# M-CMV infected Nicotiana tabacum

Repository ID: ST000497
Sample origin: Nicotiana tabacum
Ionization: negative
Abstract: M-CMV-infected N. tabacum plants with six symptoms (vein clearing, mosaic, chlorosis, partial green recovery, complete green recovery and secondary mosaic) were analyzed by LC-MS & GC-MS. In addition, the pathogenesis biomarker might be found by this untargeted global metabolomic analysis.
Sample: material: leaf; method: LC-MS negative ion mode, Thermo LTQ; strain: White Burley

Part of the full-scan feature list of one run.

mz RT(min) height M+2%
901.8 6.21 2.5e3 -
927.5 6.21 2.4e3 -
921.5 6.21 2.3e3 -
825.7 6.21 2.1e3 -
857.9 6.21 2.1e3 -
667.7 6.21 1.8e3 -
735.6 6.21 1.4e3 -
305.3 6.21 1.4e3 -
496.5 6.21 1.0e3 -
428.7 6.21 9.6e2 -
233.1 6.21 9.6e2 -
806.4 6.21 8.9e2 -
952.4 6.21 8.8e2 -
367.6 6.22 6.2e3 -
388.8 6.22 5.0e3 -
153.1 6.22 4.0e3 -
775.7 6.22 3.9e3 -
969.1 6.22 3.7e3 -
349.4 6.22 3.0e3 -
668.3 6.22 2.8e3 -
847.2 6.22 2.8e3 -
369.0 6.22 2.6e3 -
399.0 6.22 2.4e3 -
804.8 6.22 2.0e3 -
694.6 6.22 1.9e3 -
451.6 6.22 1.7e3 -
750.6 6.22 1.7e3 -
781.6 6.22 1.7e3 -
688.8 6.22 1.6e3 -
814.8 6.22 1.6e3 -
778.7 6.22 1.5e3 -
738.7 6.22 1.3e3 -
684.9 6.22 1.1e3 -
887.1 6.22 1.1e3 -
554.2 6.22 9.7e2 -
656.5 6.22 9.4e2 -
369.7 6.23 6.0e3 -
392.0 6.23 6.0e3 -
847.7 6.23 5.7e3 -
389.1 6.23 4.1e3 -
144.2 6.23 4.0e3 -
394.7 6.23 3.5e3 -
831.0 6.23 3.3e3 -
396.8 6.23 3.0e3 -
326.6 6.23 2.8e3 -
387.0 6.23 2.4e3 -
464.7 6.23 2.2e3 -
953.2 6.23 2.1e3 -
983.7 6.23 2.0e3 -
958.6 6.23 2.0e3 -
968.5 6.23 1.9e3 -
971.8 6.23 1.7e3 -
929.4 6.23 1.7e3 -
607.1 6.23 1.6e3 -
859.5 6.23 1.6e3 -
724.7 6.23 1.3e3 -
210.2 6.23 1.3e3 -
298.2 6.23 1.3e3 -
784.4 6.23 1.1e3 -
176.2 6.23 1.1e3 -
741.7 6.23 1.1e3 -
209.2 6.23 9.5e2 -
579.8 6.23 8.9e2 -
131.0 6.23 3.9e3 -
172.3 6.23 3.0e3 -
898.9 6.23 2.7e3 -
734.5 6.23 2.7e3 -
599.4 6.23 2.3e3 -
815.6 6.23 2.0e3 -
945.3 6.23 1.6e3 -
474.6 6.23 1.6e3 -
494.6 6.23 1.5e3 -
988.3 6.23 1.4e3 -
523.7 6.23 1.4e3 -
748.6 6.23 1.4e3 -
491.4 6.23 1.4e3 -
729.6 6.23 1.3e3 -
844.5 6.23 1.2e3 -
529.8 6.23 9.3e2 -
713.7 6.24 3.1e3 -
714.6 6.24 2.5e3 -
957.4 6.24 1.1e3 -
538.6 6.24 1.0e3 -
299.3 6.24 9.6e2 -
912.9 6.25 5.0e3 -
753.4 6.25 4.2e3 -
749.6 6.25 1.5e3 -
954.6 6.25 1.2e3 -
242.9 6.26 5.5e3 -
250.3 6.26 2.3e3 -
264.8 6.27 1.8e3 -
160.1 6.27 1.6e3 -
286.8 6.27 1.1e3 -
170.1 6.27 9.7e2 -
456.8 6.27 9.7e2 -
384.7 6.27 9.6e2 -
440.7 6.28 2.4e3 -
312.7 6.28 1.3e3 -
436.8 6.28 1.0e3 -
855.4 6.28 9.3e2 -
251.0 6.29 3.9e3 -
111.1 6.29 2.3e3 -
546.7 6.29 1.1e3 -
432.5 6.29 1.1e3 -
168.0 6.30 1.9e3 -
378.8 6.30 1.3e3 -
431.5 6.30 1.3e3 -
468.3 6.30 9.4e2 -
502.1 6.30 9.0e2 -
484.7 6.31 1.6e3 -
524.6 6.31 1.0e3 -
440.0 6.31 9.3e2 -
434.6 6.31 9.4e2 -
228.2 6.32 1.8e3 -
272.9 6.32 1.7e3 -
250.8 6.34 4.5e3 -
313.1 6.34 1.2e3 -
418.9 6.34 1.1e3 -
330.9 6.35 8.8e2 -
264.2 6.36 1.0e3 -
247.0 6.36 9.8e2 -
146.0 6.37 5.1e3 -
127.0 6.37 3.4e3 -
130.0 6.37 2.1e3 -
266.8 6.37 1.4e3 -
364.8 6.37 9.3e2 -
212.1 6.39 9.8e2 -
164.1 6.39 5.5e3 -
400.3 6.39 1.9e3 -
191.0 6.39 1.7e3 -
258.7 6.39 9.0e2 -
281.1 6.40 1.5e3 -
222.3 6.41 1.7e3 -
350.7 6.44 1.0e3 -
111.1 6.45 2.6e3 -
86.2 6.45 2.0e3 -
206.9 6.45 1.4e3 -
206.2 6.46 1.2e3 -
266.4 6.46 1.1e3 -
192.2 6.47 9.9e2 -
178.3 6.48 2.4e3 -
315.0 6.49 9.3e2 -
236.2 6.49 1.4e3 -
156.1 6.50 1.4e3 -
222.1 6.51 9.4e2 -
236.9 6.53 1.6e3 -
244.9 6.53 1.4e3 -
160.2 6.54 1.3e3 -
111.1 6.58 2.2e3 -
236.6 6.59 2.3e3 -
211.0 6.60 1.2e3 -
236.9 6.64 1.3e3 -
244.6 6.70 9.0e2 -
222.1 6.71 1.4e3 -
192.9 6.73 2.0e3 -
278.5 6.95 1.0e3 -
178.3 7.10 2.2e3 -
222.1 7.24 2.1e3 -
96.2 7.25 1.3e3 -
178.3 7.43 1.9e3 -
